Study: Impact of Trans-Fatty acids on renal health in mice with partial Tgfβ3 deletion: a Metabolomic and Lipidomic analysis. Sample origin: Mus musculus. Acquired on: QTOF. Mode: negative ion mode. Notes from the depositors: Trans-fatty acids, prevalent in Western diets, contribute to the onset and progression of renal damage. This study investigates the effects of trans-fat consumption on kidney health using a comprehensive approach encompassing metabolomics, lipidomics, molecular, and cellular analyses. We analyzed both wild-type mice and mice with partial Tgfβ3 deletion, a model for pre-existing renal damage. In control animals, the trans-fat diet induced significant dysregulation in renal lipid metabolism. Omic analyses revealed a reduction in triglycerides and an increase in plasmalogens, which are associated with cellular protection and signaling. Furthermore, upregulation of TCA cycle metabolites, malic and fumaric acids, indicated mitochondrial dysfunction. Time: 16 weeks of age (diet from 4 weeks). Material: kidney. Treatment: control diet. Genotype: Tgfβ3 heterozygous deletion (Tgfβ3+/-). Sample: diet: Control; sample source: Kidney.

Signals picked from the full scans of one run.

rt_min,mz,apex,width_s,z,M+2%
9.93,746.045,1.4e3,241,-,-
9.93,295.992,1.4e3,245,-,-
9.95,144.923,9.2e2,214,-,-
9.97,255.010,3.5e3,177,-,-
9.97,340.984,1.1e3,32,-,-
9.97,211.021,8.9e2,162,-,-
9.98,744.047,1.8e3,240,-,-
9.98,255.942,1.2e3,20,-,-
9.98,255.233,9.0e2,169,-,-
10.00,217.864,1.0e3,8,-,-
10.00,727.118,9.3e2,82,-,-
10.02,221.975,8.8e2,20,-,-
10.03,844.486,1.4e3,17,1,-
10.03,577.085,1.2e3,176,-,-
10.03,176.951,9.6e2,27,-,-
10.05,194.923,1.4e3,297,-,-
10.07,429.048,2.3e3,168,-,-
10.07,725.122,1.2e3,153,-,-
10.07,331.027,9.7e2,72,-,-
10.12,549.338,1.7e3,12,1,-
10.13,568.262,1.6e3,12,1,47
10.13,972.588,1.1e3,15,1,-
10.15,558.233,2.5e3,10,1,74
10.15,523.989,1.4e3,166,-,-
10.20,394.891,1.1e3,199,-,-
10.22,430.007,1.5e3,244,-,-
10.22,561.338,1.0e3,12,-,-
10.23,110.981,1.1e3,9,-,-
10.23,572.231,8.9e2,13,-,-
10.23,283.008,8.9e2,78,-,-
10.27,570.236,1.4e3,13,-,-
10.27,580.262,1.2e3,10,-,-
10.28,237.020,9.9e2,103,-,-
10.30,146.959,1.2e3,6,-,-
10.32,352.859,1.8e3,38,-,-
10.32,160.842,1.2e3,66,-,-
10.33,377.948,9.3e2,54,-,-
10.37,651.104,1.2e3,204,-,-
10.37,129.879,9.7e2,152,-,-
10.40,244.973,8.8e2,49,-,-
10.42,402.976,1.1e3,226,-,-
10.42,114.949,9.6e2,301,-,-
10.48,381.987,2.1e3,239,-,-
10.48,176.950,9.4e2,10,-,-
10.50,206.988,3.1e3,14,-,-
10.53,670.029,1.6e3,241,-,-
10.53,386.983,1.0e3,64,-,-
10.57,801.136,9.7e2,184,1,-
10.57,430.048,9.7e2,180,-,-
10.62,726.119,1.0e3,71,-,-
10.62,383.353,8.9e2,38,-,-
10.63,292.982,1.0e3,39,-,-
10.63,1225.741,9.8e2,12,1,-
10.65,239.905,1.2e3,131,-,-
10.65,355.987,1.2e3,243,-,-
10.68,357.027,1.6e3,167,-,-
10.70,534.021,1.6e3,245,-,-
10.72,732.562,9.1e2,11,-,-
10.77,293.987,2.0e3,244,-,-
10.78,794.509,3.5e3,13,1,19
10.78,326.904,1.2e3,118,-,-
10.78,294.955,1.1e3,43,-,-
10.78,365.921,9.7e2,94,-,-
10.80,225.006,1.0e3,9,-,-
10.80,381.232,8.8e2,260,-,-
10.83,990.597,1.5e3,12,1,-
10.85,742.547,1.8e3,15,-,-
10.85,239.907,1.0e3,7,-,-
10.87,876.605,3.4e3,13,1,19
10.87,236.951,1.1e3,153,-,-
10.88,248.962,2.1e3,210,-,-
10.88,193.030,9.0e2,168,-,-
10.90,521.992,2.8e3,166,-,-
10.90,300.936,9.1e2,114,-,-
10.92,356.030,2.6e3,171,-,-
10.92,743.549,9.7e2,16,-,-
10.95,440.889,9.3e2,163,-,-
10.97,719.534,1.7e3,29,1,-
10.97,1051.943,1.3e3,235,-,-
10.98,818.066,2.2e3,239,-,-
10.98,196.970,9.5e2,77,-,-
11.00,145.897,1.2e3,117,-,-
11.00,377.948,9.2e2,51,-,-
11.06,800.137,1.3e3,217,-,-
11.06,956.969,9.5e2,281,-,-
11.08,1068.668,1.2e3,12,1,-
11.11,374.955,2.7e3,166,-,-
11.11,448.975,1.6e3,167,-,-
11.11,363.927,1.5e3,91,-,-
11.11,176.952,8.8e2,23,-,-
11.15,819.067,1.5e3,243,-,-
11.15,773.142,9.0e2,182,-,-
11.16,256.935,1.5e3,119,-,-
11.16,799.140,1.5e3,175,-,-
11.18,329.958,1.5e3,163,-,-
11.18,301.932,1.5e3,237,-,-
11.18,225.006,1.0e3,67,-,-
11.21,460.002,1.7e3,246,-,-
11.23,465.920,1.2e3,224,-,-
11.23,522.992,1.2e3,172,-,-
11.26,256.952,9.8e2,26,-,-
11.30,846.501,2.3e3,14,-,-
11.31,241.058,1.1e3,99,-,-
11.31,142.897,1.1e3,52,-,-
11.33,181.926,1.6e3,248,-,-
11.35,847.504,1.1e3,14,-,-
11.36,974.603,1.7e3,14,1,-
11.38,183.011,9.7e2,95,-,-
11.40,820.064,1.8e3,240,-,-
11.41,385.981,3.7e3,243,-,-
11.43,180.899,1.1e3,6,-,-
11.45,685.529,2.3e3,27,-,-
11.46,814.541,2.7e3,25,-,-
11.48,146.962,1.2e3,20,-,-
11.48,891.477,1.1e3,27,1,-
11.50,760.557,2.0e3,12,1,-
11.50,881.524,1.5e3,32,-,-
11.50,860.610,1.1e3,19,-,-
11.53,714.553,1.3e3,12,-,-
11.53,748.559,1.2e3,35,-,-
11.53,821.064,1.1e3,239,-,-
11.53,890.472,1.0e3,27,-,-
11.55,882.527,9.1e2,30,-,-
11.56,770.506,1.9e3,25,-,-
11.58,180.917,1.4e3,84,-,-
11.58,236.951,8.8e2,35,-,-
11.60,793.502,2.7e3,19,1,24
11.60,180.899,1.3e3,71,-,-
11.60,130.944,1.2e3,134,-,-
11.61,686.533,1.1e3,32,-,-
11.65,289.907,1.0e3,157,-,-
11.68,371.958,9.2e2,165,-,-
11.70,765.575,2.0e3,22,1,-
11.71,158.979,3.7e3,428,-,-
11.71,160.976,9.2e2,17,-,-
11.73,299.935,3.4e3,239,-,-
11.73,256.936,1.6e3,72,-,-
11.75,117.930,1.4e3,71,-,-
11.75,393.172,1.3e3,162,-,-
11.81,172.867,9.2e2,124,-,-
11.86,763.560,2.7e3,23,-,-
11.86,316.948,1.3e3,195,-,-
11.88,330.953,2.1e3,168,-,-
11.88,256.952,1.0e3,12,-,-
11.91,764.563,1.5e3,22,-,-
11.93,449.971,2.0e3,163,-,-
11.98,291.883,1.1e3,13,-,-
11.98,686.477,9.2e2,17,-,-
12.00,672.027,1.2e3,243,-,-
12.00,221.974,9.3e2,23,-,-
12.01,352.860,1.9e3,109,-,-
12.03,288.936,1.4e3,363,-,-
12.06,292.982,9.3e2,77,-,-
12.06,625.108,9.0e2,154,-,-
12.10,282.011,1.5e3,160,-,-
12.11,598.008,1.3e3,194,1,-
12.11,142.897,9.2e2,97,-,-
12.15,698.558,1.1e3,10,1,-
12.15,225.006,9.7e2,20,-,-
12.16,534.489,1.4e3,14,1,-
12.16,365.921,1.0e3,41,-,-
12.16,671.030,9.9e2,238,-,-
12.18,679.411,2.7e3,16,1,-
12.18,597.011,1.0e3,223,-,-
12.18,909.580,9.8e2,12,-,-
12.18,597.485,9.1e2,17,-,-
12.20,822.530,1.8e3,49,-,-
12.20,669.382,1.7e3,16,1,35
12.21,339.988,1.9e3,244,-,-
12.21,570.466,1.3e3,14,-,-
12.21,57.951,9.3e2,27,-,-
12.21,384.936,8.8e2,181,-,-
12.23,784.491,1.2e3,24,-,-
12.25,311.962,9.9e2,50,-,-
12.26,176.952,9.1e2,19,-,-
12.28,236.956,1.0e3,11,-,-
12.28,241.058,1.0e3,45,-,-
12.30,378.919,1.6e3,190,-,-
12.31,596.010,2.0e3,234,-,-
12.33,310.931,1.7e3,255,-,-
12.33,798.529,1.4e3,19,-,-
12.33,880.084,1.1e3,194,-,-
12.33,377.948,9.0e2,47,-,-
12.35,774.529,3.3e3,20,1,19
12.35,693.471,9.9e2,27,-,-
12.36,162.839,1.3e3,323,-,-
12.36,872.544,9.7e2,22,-,-
12.36,659.514,8.9e2,14,-,-
12.38,413.003,1.3e3,246,-,-
12.45,256.952,1.0e3,20,-,-
12.45,814.107,9.5e2,249,-,-
12.45,740.535,9.4e2,23,-,-
12.45,800.128,8.9e2,11,-,-
12.46,852.574,9.5e2,47,1,-
12.48,945.509,2.2e3,27,-,-
12.48,828.479,2.0e3,20,-,-
12.48,831.510,1.0e3,34,-,-
12.48,1050.443,9.8e2,34,-,-
12.48,221.975,9.0e2,17,-,-
12.50,982.457,1.6e3,21,1,-
12.50,806.528,1.2e3,22,-,-
12.50,1028.461,1.2e3,25,-,-
12.50,863.539,1.0e3,25,-,-
12.50,818.560,1.0e3,24,-,-
12.50,890.489,9.9e2,27,-,-
12.50,369.011,9.0e2,142,-,-
12.51,764.554,2.1e3,24,-,-
12.51,914.470,1.5e3,25,-,-
12.51,568.495,1.4e3,13,-,-
12.51,807.514,9.8e2,29,1,-
12.51,906.537,9.7e2,26,-,-
12.51,598.503,9.4e2,12,-,-
12.53,915.475,2.3e3,28,1,-
12.53,946.506,1.8e3,25,1,-
12.53,1019.514,1.7e3,27,1,-
12.53,751.575,1.5e3,20,-,-
12.53,878.088,1.1e3,213,-,-
12.53,1051.448,1.0e3,27,-,-
12.53,844.518,9.9e2,32,-,-
12.53,327.958,9.0e2,30,-,-
12.55,960.476,2.4e3,22,-,-
12.55,607.041,1.7e3,248,-,-
12.55,1013.497,1.6e3,24,1,-
12.55,682.057,1.2e3,254,-,-
12.55,1029.466,1.0e3,32,1,54
12.55,896.487,1.0e3,23,-,-
12.56,828.095,3.6e3,253,1,-
12.56,739.532,1.7e3,27,-,-
12.56,829.494,1.7e3,24,-,-
12.56,861.544,1.3e3,27,-,-
12.56,888.122,1.3e3,91,-,-
12.58,533.023,2.2e3,242,-,-
12.58,897.490,9.6e2,26,-,-
12.60,843.514,1.7e3,28,-,-
12.60,961.479,1.7e3,27,1,53
12.60,714.499,1.2e3,21,-,-
12.60,239.905,1.0e3,104,-,-
12.61,805.517,1.4e3,12,-,-
12.61,68.996,9.2e2,35,-,-
12.63,606.040,3.3e3,248,-,-
12.63,780.480,1.1e3,16,-,-
12.63,311.961,9.9e2,35,-,-
12.63,848.486,9.4e2,13,-,-
12.65,105.014,1.8e3,36,-,-
12.65,872.467,1.0e3,24,1,-
12.65,401.975,9.4e2,65,-,-
12.66,459.004,2.8e3,242,-,-
12.66,225.006,8.8e2,19,-,-
12.68,681.059,1.7e3,255,-,-
12.68,108.989,9.2e2,35,-,-
12.70,805.482,1.7e3,9,1,-
12.70,243.890,1.0e3,83,-,-
12.73,352.855,1.5e3,9,-,-
12.73,196.920,8.9e2,11,-,-
12.75,771.517,3.8e3,41,1,17
12.75,804.479,3.3e3,19,-,-
12.75,889.124,1.1e3,155,-,-
12.76,795.517,1.3e3,35,1,-
12.81,184.878,9.0e2,24,-,-
12.83,255.942,1.2e3,211,-,-
12.85,255.233,9.5e2,39,-,-
12.86,370.003,2.0e3,246,1,-
12.88,256.935,1.3e3,18,-,-
12.88,236.951,1.1e3,80,-,-
12.88,444.021,9.9e2,240,-,-
12.90,201.896,9.8e2,170,-,-
12.91,949.504,2.0e3,20,-,-
12.91,420.844,1.2e3,43,-,-
12.91,294.182,9.3e2,106,-,-
12.93,916.529,1.2e3,37,1,-
12.96,180.900,1.0e3,21,-,-
12.98,752.534,1.4e3,31,-,-
12.98,950.508,1.3e3,17,-,-
12.98,724.492,1.0e3,14,-,-
13.00,818.516,1.3e3,36,-,-
13.00,194.923,1.3e3,27,-,-
13.00,158.893,1.0e3,96,-,-
13.00,221.974,1.0e3,25,-,-
13.01,473.400,1.4e3,60,-,-
13.03,901.505,1.0e3,25,1,-
13.03,61.989,9.4e2,33,-,-
13.05,289.908,9.0e2,22,-,-
13.06,768.497,2.1e3,18,-,-
13.06,892.506,1.9e3,12,-,-
13.06,255.944,9.7e2,7,-,-
13.06,386.980,9.0e2,10,-,-
13.08,810.510,3.1e3,10,1,-
13.08,608.039,1.3e3,182,-,-
13.10,925.504,3.3e3,15,1,-
13.10,993.491,1.2e3,16,1,-
13.10,394.891,8.9e2,41,-,-
13.11,836.543,2.2e3,26,1,-
13.13,720.493,1.2e3,24,-,-
13.13,1012.041,1.0e3,12,-,-
13.15,694.482,3.1e3,14,1,-
13.16,719.486,1.3e3,31,-,-
13.16,831.094,1.1e3,259,-,-
13.16,932.436,9.4e2,15,-,-
13.20,855.498,2.2e3,20,-,-
13.20,198.892,9.2e2,78,-,-
13.21,812.543,2.1e3,18,1,-
13.23,895.082,1.3e3,83,-,-
13.23,150.009,9.5e2,18,-,-
13.25,893.086,1.9e3,87,-,-
13.25,893.529,9.3e2,15,-,-
13.26,954.101,1.1e3,35,-,-
13.26,244.973,1.1e3,87,-,-
13.28,877.553,1.6e3,25,-,-
13.28,166.866,1.4e3,87,-,-
13.28,150.963,8.9e2,24,-,-
13.30,311.962,9.4e2,54,-,-
13.30,907.432,9.2e2,14,-,-
13.31,129.867,1.2e3,42,-,-
13.33,942.546,3.2e3,25,1,30
13.35,773.580,3.3e3,23,1,17
13.35,1010.532,1.1e3,25,-,-
13.35,832.505,9.8e2,21,-,-
13.35,689.554,8.9e2,12,-,-
13.36,806.538,1.1e3,15,-,-
13.38,895.593,1.4e3,15,1,-
13.40,652.475,1.9e3,12,-,-
13.40,774.512,1.3e3,14,-,-
13.40,874.150,1.3e3,94,1,51
13.41,650.498,2.7e3,14,1,-
13.41,256.935,1.4e3,42,-,-
13.41,663.368,9.7e2,10,-,-
13.41,896.081,9.6e2,102,-,-
13.43,664.448,2.8e3,12,1,85
13.43,873.158,1.2e3,88,-,-
13.45,661.369,1.6e3,10,-,-
13.45,653.481,1.0e3,8,-,-
13.45,952.104,9.5e2,79,-,-
13.45,679.432,9.5e2,13,-,-
13.46,310.965,1.7e3,257,-,-
13.48,894.083,2.0e3,73,-,-
13.50,869.534,1.4e3,52,-,-
13.50,846.539,9.5e2,25,-,-
13.50,1112.729,8.7e2,7,-,-
13.51,680.058,2.9e3,251,-,-
13.51,892.086,2.2e3,82,-,-
13.51,789.530,1.5e3,35,-,-
13.51,907.531,1.1e3,34,-,-
13.53,912.517,1.3e3,20,1,-
13.53,180.916,1.1e3,12,-,-
13.55,145.897,1.0e3,30,-,-
13.56,784.549,1.7e3,19,1,-
13.58,793.504,2.9e3,16,1,-
13.58,199.900,2.3e3,30,-,-
13.58,791.587,1.5e3,8,1,-
13.58,948.151,9.0e2,40,1,-
13.60,233.861,1.1e3,93,-,-
13.60,196.969,9.7e2,137,-,-
13.60,381.233,8.8e2,48,-,-
13.61,830.094,2.1e3,255,-,-
13.61,814.546,1.0e3,39,-,-
13.61,962.133,9.1e2,57,1,83
13.63,860.479,1.3e3,11,1,-
13.63,838.560,1.0e3,22,1,-
13.63,244.973,1.0e3,21,-,-
13.65,1054.521,3.2e3,14,1,-
13.65,1048.502,2.1e3,24,1,-
13.65,253.919,2.1e3,44,-,-
13.65,1109.473,1.4e3,39,1,41
13.65,960.454,1.3e3,11,1,-
13.65,990.029,1.3e3,12,2,-
13.65,1116.491,1.2e3,14,-,-
13.66,892.467,2.1e3,14,1,37
13.66,163.924,1.9e3,36,-,-
13.66,998.493,1.9e3,16,-,-
13.66,1064.477,1.7e3,21,1,59
13.66,976.423,1.5e3,12,1,-
13.66,862.433,1.5e3,14,1,-
13.66,975.417,1.2e3,13,-,-
13.66,1122.506,1.2e3,14,1,-
13.66,906.109,1.1e3,115,-,-
13.66,1095.495,1.0e3,15,-,-
13.66,1132.462,9.5e2,20,1,73
13.68,907.430,3.7e3,11,-,-
13.68,966.470,1.9e3,13,1,-
13.68,1013.521,1.5e3,20,1,-
13.68,924.492,1.2e3,19,-,-
13.68,1177.460,1.2e3,13,1,-
13.68,108.989,9.2e2,32,-,-
13.70,908.435,3.8e3,13,1,32
13.70,744.496,1.9e3,24,-,-
13.70,922.490,1.7e3,30,-,-
13.70,936.509,1.4e3,46,1,-
13.71,854.568,3.4e3,25,1,-
13.71,996.490,3.1e3,18,1,-
13.71,908.511,1.2e3,40,-,-
13.71,327.233,1.2e3,17,-,-
13.71,999.505,1.1e3,49,-,-
13.71,1038.495,8.8e2,28,1,-
13.73,902.530,3.7e3,20,1,20
13.73,373.045,1.4e3,171,-,-
13.73,910.512,1.3e3,62,-,-
13.73,934.510,1.2e3,17,1,-
13.73,447.064,8.9e2,63,-,-
13.73,908.572,8.8e2,13,1,-
13.75,225.007,1.6e3,44,-,-
